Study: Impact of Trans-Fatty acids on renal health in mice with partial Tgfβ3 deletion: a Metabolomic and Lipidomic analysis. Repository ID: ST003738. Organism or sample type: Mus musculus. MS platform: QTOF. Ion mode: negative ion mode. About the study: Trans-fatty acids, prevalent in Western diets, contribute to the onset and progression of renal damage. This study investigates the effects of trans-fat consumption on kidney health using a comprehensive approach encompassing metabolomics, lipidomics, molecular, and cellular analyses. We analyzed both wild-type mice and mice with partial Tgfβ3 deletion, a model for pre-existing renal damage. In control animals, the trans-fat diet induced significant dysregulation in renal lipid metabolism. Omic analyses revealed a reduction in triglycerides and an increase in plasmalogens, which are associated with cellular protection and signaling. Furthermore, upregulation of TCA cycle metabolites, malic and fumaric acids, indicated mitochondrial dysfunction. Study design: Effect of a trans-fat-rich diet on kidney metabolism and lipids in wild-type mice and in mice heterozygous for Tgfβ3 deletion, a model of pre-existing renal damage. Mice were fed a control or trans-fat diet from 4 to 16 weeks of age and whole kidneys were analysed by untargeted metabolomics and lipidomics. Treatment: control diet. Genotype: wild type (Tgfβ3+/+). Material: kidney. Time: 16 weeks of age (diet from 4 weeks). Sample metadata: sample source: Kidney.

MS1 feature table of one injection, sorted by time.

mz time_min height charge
871.611 16.18 3.2e3 1
770.560 16.19 4.3e3 -
1028.055 16.19 3.7e3 2
980.128 16.19 1.3e3 -
984.537 16.19 1.2e3 -
739.495 16.21 2.4e3 1
814.550 16.21 2.1e3 -
890.588 16.23 3.4e3 1
163.924 16.23 2.1e3 -
165.939 16.23 1.8e3 -
725.480 16.23 1.7e3 1
751.475 16.23 1.3e3 -
777.474 16.24 2.1e3 1
806.426 16.24 1.3e3 1
1068.685 16.24 1.2e3 -
762.369 16.26 2.9e3 1
758.418 16.26 1.6e3 -
755.479 16.26 1.2e3 -
327.184 16.26 1.2e3 -
948.588 16.28 2.0e3 1
281.985 16.28 1.1e3 -
1152.760 16.29 4.0e3 1
768.447 16.29 1.6e3 -
1106.754 16.29 1.4e3 1
978.130 16.31 3.4e3 -
57.951 16.31 1.4e3 -
730.573 16.31 1.2e3 -
859.528 16.31 1.1e3 -
901.577 16.31 1.0e3 -
859.593 16.33 2.2e3 -
826.640 16.33 2.0e3 1
796.398 16.33 1.4e3 -
977.521 16.33 1.3e3 -
888.677 16.36 1.6e3 1
937.515 16.36 1.2e3 -
911.523 16.38 2.7e3 -
978.511 16.38 2.0e3 -
313.078 16.38 1.7e3 -
987.456 16.38 1.5e3 -
926.575 16.38 1.3e3 1
1056.448 16.38 1.2e3 -
824.545 16.39 2.2e3 -
989.466 16.39 1.4e3 1
904.506 16.41 1.7e3 -
938.491 16.41 1.4e3 1
972.495 16.41 1.2e3 1
860.543 16.43 3.0e3 1
905.496 16.43 1.8e3 1
936.525 16.43 1.5e3 -
979.511 16.43 1.4e3 1
756.553 16.43 1.2e3 -
988.461 16.44 2.4e3 -
814.590 16.44 2.0e3 -
825.549 16.44 1.4e3 -
874.472 16.44 1.0e3 -
1175.775 16.46 3.3e3 1
942.561 16.46 1.0e3 -
875.584 16.48 1.8e3 -
848.545 16.48 1.5e3 -
156.996 16.49 1.0e3 -
1178.780 16.51 1.2e3 1
912.522 16.51 1.2e3 -
737.557 16.53 2.0e3 1
914.652 16.53 1.0e3 -
904.615 16.54 4.0e3 1
924.591 16.54 2.6e3 1
225.006 16.54 1.2e3 -
879.516 16.54 1.0e3 -
927.500 16.54 1.0e3 -
964.462 16.56 2.5e3 -
852.656 16.56 1.8e3 -
963.457 16.56 1.6e3 -
933.467 16.56 1.4e3 -
955.512 16.56 1.3e3 -
98.939 16.56 1.2e3 -
948.498 16.56 1.1e3 1
881.500 16.58 1.4e3 -
887.551 16.59 2.4e3 -
880.512 16.59 1.7e3 -
1032.449 16.59 1.3e3 -
531.969 16.59 1.1e3 -
114.949 16.59 1.0e3 -
221.025 16.61 1.5e3 -
906.603 16.61 1.5e3 -
965.466 16.61 1.3e3 1
890.478 16.61 1.2e3 -
899.483 16.61 1.0e3 -
888.468 16.63 1.3e3 -
253.919 16.64 2.6e3 -
954.510 16.64 1.8e3 -
878.514 16.64 1.5e3 -
874.587 16.66 3.7e3 -
889.475 16.66 1.3e3 -
729.560 16.66 1.2e3 -
738.369 16.68 2.3e3 1
875.602 16.68 2.1e3 1
990.709 16.68 2.0e3 1
715.493 16.68 1.1e3 -
841.615 16.69 3.2e3 1
844.606 16.69 2.2e3 -
868.607 16.69 1.7e3 -
808.506 16.69 1.0e3 -
729.473 16.71 4.3e3 1
728.555 16.71 3.3e3 -
703.475 16.71 2.0e3 1
814.589 16.71 1.4e3 -
747.563 16.71 1.4e3 -
748.398 16.73 3.3e3 1
758.425 16.73 2.1e3 1
788.385 16.74 3.6e3 1
798.646 16.74 1.9e3 1
792.384 16.74 1.1e3 -
160.842 16.74 1.0e3 -
844.644 16.76 4.1e3 1
765.511 16.76 2.2e3 -
1024.660 16.76 1.8e3 1
794.463 16.76 1.6e3 -
906.599 16.76 1.3e3 -
149.907 16.76 1.2e3 -
753.490 16.78 4.4e3 1
800.557 16.78 1.5e3 -
808.442 16.79 4.3e3 1
872.680 16.79 1.8e3 1
751.491 16.79 1.4e3 -
780.492 16.81 3.8e3 1
1168.793 16.81 1.7e3 1
784.434 16.81 1.7e3 1
869.610 16.81 1.0e3 -
787.514 16.83 1.8e3 -
986.714 16.83 1.6e3 -
791.386 16.83 1.4e3 -
777.480 16.83 1.2e3 -
1032.719 16.84 3.8e3 1
930.586 16.84 1.2e3 -
236.950 16.86 1.2e3 -
1017.727 16.86 1.2e3 -
187.941 16.86 1.1e3 -
876.677 16.88 3.3e3 1
68.996 16.88 1.2e3 -
932.598 16.89 1.9e3 1
737.490 16.93 3.6e3 1
727.462 16.93 1.7e3 1
965.617 16.93 1.5e3 1
978.536 16.93 1.3e3 1
706.564 16.93 1.2e3 -
801.562 16.93 1.1e3 -
1010.550 16.93 1.1e3 -
655.564 16.93 1.1e3 -
722.511 16.93 1.1e3 -
822.578 16.93 1.0e3 -
898.632 16.94 2.8e3 -
1178.777 16.94 2.1e3 1
974.566 16.94 1.7e3 1
769.621 16.96 1.2e3 -
968.577 16.98 2.1e3 1
772.582 16.99 1.5e3 -
1036.155 17.01 2.4e3 -
828.094 17.01 2.2e3 1
979.130 17.01 2.1e3 -
105.014 17.03 2.2e3 -
770.569 17.04 3.9e3 1
224.965 17.04 2.6e3 -
90.998 17.04 1.7e3 -
1009.553 17.04 1.4e3 -
129.868 17.04 1.0e3 -
281.007 17.06 3.1e3 -
702.544 17.06 2.8e3 -
967.103 17.06 1.4e3 -
963.140 17.08 1.2e3 1
850.673 17.11 4.2e3 1
270.971 17.11 2.2e3 -
816.611 17.11 2.0e3 -
703.547 17.11 1.3e3 -
818.561 17.13 1.4e3 -
1023.177 17.13 1.4e3 -
817.641 17.14 4.4e3 1
1198.802 17.14 2.8e3 1
847.653 17.14 2.6e3 1
1152.798 17.14 1.0e3 1
986.604 17.16 1.0e3 -
1084.712 17.21 1.7e3 -
991.632 17.21 1.7e3 1
729.490 17.23 4.1e3 1
960.602 17.23 2.2e3 -
527.447 17.23 1.0e3 -
1001.587 17.24 1.9e3 1
741.510 17.24 1.9e3 -
962.140 17.24 1.5e3 -
896.638 17.24 1.2e3 -
1069.631 17.24 1.1e3 1
760.434 17.26 1.9e3 -
727.495 17.26 1.4e3 -
814.566 17.26 1.4e3 -
1085.713 17.26 1.1e3 -
784.443 17.28 4.2e3 1
862.588 17.28 1.9e3 -
704.558 17.28 1.1e3 -
742.525 17.28 1.1e3 -
762.432 17.28 1.0e3 -
765.388 17.29 2.1e3 -
770.463 17.29 1.7e3 1
795.634 17.29 1.2e3 -
1024.172 17.29 1.0e3 -
766.383 17.31 3.3e3 1
1000.582 17.31 1.6e3 -
685.562 17.31 1.5e3 -
860.680 17.31 1.3e3 -
844.547 17.34 1.7e3 1
830.093 17.34 1.5e3 -
1337.866 17.38 1.7e3 1
755.076 17.38 1.6e3 -
1150.782 17.38 1.2e3 1
1196.787 17.38 1.1e3 -
1038.153 17.39 1.6e3 -
744.048 17.39 1.2e3 -
924.648 17.44 3.6e3 1
252.997 17.44 1.7e3 -
160.842 17.44 1.1e3 -
956.609 17.46 2.2e3 -
754.076 17.48 2.3e3 -
162.839 17.48 1.3e3 -
449.972 17.48 1.1e3 -
1039.152 17.48 1.1e3 -
943.670 17.48 1.0e3 -
606.038 17.49 3.5e3 -
1043.120 17.49 1.3e3 -
858.663 17.51 3.8e3 -
1037.157 17.51 1.8e3 -
957.612 17.51 1.4e3 -
1041.125 17.53 1.7e3 -
256.935 17.53 1.1e3 -
966.101 17.54 2.1e3 -
1042.122 17.54 1.8e3 -
734.555 17.54 1.2e3 -
596.010 17.54 1.2e3 -
681.579 17.56 4.3e3 1
654.560 17.56 3.1e3 1
732.576 17.56 2.8e3 1
746.525 17.56 2.0e3 1
743.446 17.56 1.5e3 -
329.030 17.56 1.4e3 -
1026.128 17.56 1.3e3 1
430.008 17.56 1.2e3 -
761.509 17.56 1.2e3 1
180.917 17.56 1.0e3 -
618.582 17.58 2.3e3 1
295.992 17.58 1.7e3 -
796.562 17.58 1.4e3 -
898.614 17.58 1.1e3 -
867.630 17.58 1.0e3 -
373.954 17.59 4.3e3 1
968.101 17.59 1.5e3 1
820.591 17.59 1.3e3 1
747.563 17.61 1.0e3 -
1040.128 17.63 1.8e3 -
756.075 17.63 1.3e3 -
521.992 17.63 1.2e3 -
670.029 17.63 1.0e3 -
375.844 17.63 1.0e3 -
281.007 17.64 3.7e3 -
1022.177 17.64 1.5e3 -
958.679 17.64 1.2e3 1
1028.123 17.64 1.2e3 1
876.622 17.66 4.3e3 1
858.459 17.66 2.5e3 1
838.401 17.66 2.2e3 1
803.504 17.66 1.3e3 -
158.939 17.66 1.1e3 -
848.429 17.68 3.4e3 1
829.505 17.68 2.7e3 1
737.520 17.68 1.1e3 -
1070.701 17.69 2.8e3 1
926.606 17.69 1.2e3 1
129.867 17.69 1.1e3 -
413.003 17.71 1.1e3 -
138.907 17.73 1.3e3 -
1051.151 17.74 3.8e3 -
201.896 17.74 1.1e3 -
768.539 17.74 1.1e3 -
790.400 17.76 4.2e3 1
1180.792 17.76 4.1e3 1
199.900 17.76 2.4e3 -
846.557 17.76 1.3e3 1
796.478 17.76 1.3e3 -
652.588 17.76 1.3e3 -
1134.786 17.76 1.3e3 1
236.950 17.76 1.0e3 -
755.504 17.78 3.6e3 1
786.448 17.78 1.5e3 -
864.685 17.78 1.1e3 -
792.610 17.79 4.2e3 1
759.594 17.79 2.1e3 -
911.646 17.79 1.2e3 1
129.936 17.79 1.2e3 -
769.465 17.79 1.2e3 -
846.618 17.79 1.0e3 -
772.542 17.81 3.8e3 1
682.577 17.81 2.3e3 -
827.431 17.81 1.6e3 -
644.599 17.83 2.1e3 1
760.572 17.83 1.6e3 -
787.527 17.83 1.4e3 -
857.508 17.83 1.1e3 1
753.504 17.84 1.7e3 1
821.482 17.84 1.6e3 -
922.658 17.84 1.2e3 -
225.005 17.84 1.1e3 -
846.626 17.84 1.0e3 -
758.591 17.86 4.4e3 -
777.510 17.86 2.1e3 -
863.684 17.86 1.8e3 -
689.536 17.86 1.2e3 -
239.904 17.86 1.0e3 -
822.630 17.86 1.0e3 -
780.585 17.88 2.3e3 -
884.629 17.88 1.4e3 -
241.058 17.88 1.1e3 -
820.479 17.89 3.4e3 -
1035.619 17.89 1.8e3 1
202.930 17.89 1.0e3 -
816.399 17.91 3.4e3 1
999.570 17.91 1.5e3 -
812.455 17.91 1.3e3 -
976.584 17.93 3.2e3 -
1044.570 17.93 1.2e3 1
1030.594 17.93 1.0e3 -
977.588 17.94 3.4e3 1
771.637 17.94 2.5e3 1
962.606 17.94 2.1e3 1
144.959 17.94 1.2e3 -
1052.149 17.96 3.6e3 -
821.629 17.98 1.7e3 -
114.949 17.98 1.3e3 -
842.669 18.01 1.3e3 -
207.973 18.01 1.1e3 -
430.008 18.01 1.0e3 -
802.571 18.03 3.9e3 1
754.574 18.03 1.7e3 1
876.697 18.03 1.6e3 -
961.615 18.03 1.4e3 -
822.615 18.03 1.1e3 1
174.908 18.03 1.1e3 -
974.618 18.06 2.5e3 1
772.582 18.06 1.8e3 1
1050.150 18.08 4.4e3 -
861.676 18.08 1.1e3 -
1039.154 18.08 1.0e3 -
828.692 18.08 1.0e3 -
835.625 18.11 1.3e3 -
1019.742 18.13 2.7e3 1
972.734 18.13 1.2e3 -
1026.128 18.13 1.2e3 -
194.923 18.18 1.0e3 -
1053.148 18.19 2.2e3 1
846.560 18.19 1.0e3 -
181.926 18.21 1.5e3 -
872.682 18.23 3.1e3 1
826.677 18.23 1.5e3 1
892.087 18.26 1.0e3 -
777.432 18.28 1.5e3 -
731.505 18.28 1.3e3 -
263.866 18.28 1.0e3 -
766.400 18.29 1.9e3 1
778.428 18.29 1.4e3 -
767.493 18.29 1.2e3 -
86.954 18.29 1.1e3 -
769.497 18.29 1.0e3 -
1044.119 18.31 1.0e3 -
776.430 18.33 3.1e3 -
777.521 18.33 2.7e3 -
786.458 18.33 1.8e3 1
202.931 18.33 1.2e3 -
201.897 18.34 1.1e3 -
92.902 18.36 1.0e3 -
826.445 18.38 4.0e3 1
807.520 18.38 3.5e3 1
816.416 18.38 2.8e3 1
812.464 18.38 1.2e3 -
836.474 18.39 2.2e3 1
698.630 18.39 1.7e3 1
748.542 18.43 2.5e3 1
182.897 18.43 1.0e3 -
683.594 18.44 4.1e3 -
680.057 18.44 3.0e3 -
620.599 18.44 2.3e3 1
745.464 18.44 1.5e3 1
736.572 18.44 1.1e3 -
96.939 18.44 1.0e3 -
734.592 18.46 2.8e3 1
1052.690 18.46 1.8e3 1
656.575 18.48 3.9e3 1
763.527 18.48 1.2e3 1
150.962 18.48 1.1e3 -
958.620 18.49 1.3e3 1
833.510 18.51 1.1e3 -
310.964 18.53 2.1e3 -
1062.638 18.53 1.0e3 -
798.657 18.54 1.2e3 -
110.982 18.54 1.1e3 -
847.647 18.56 2.2e3 -
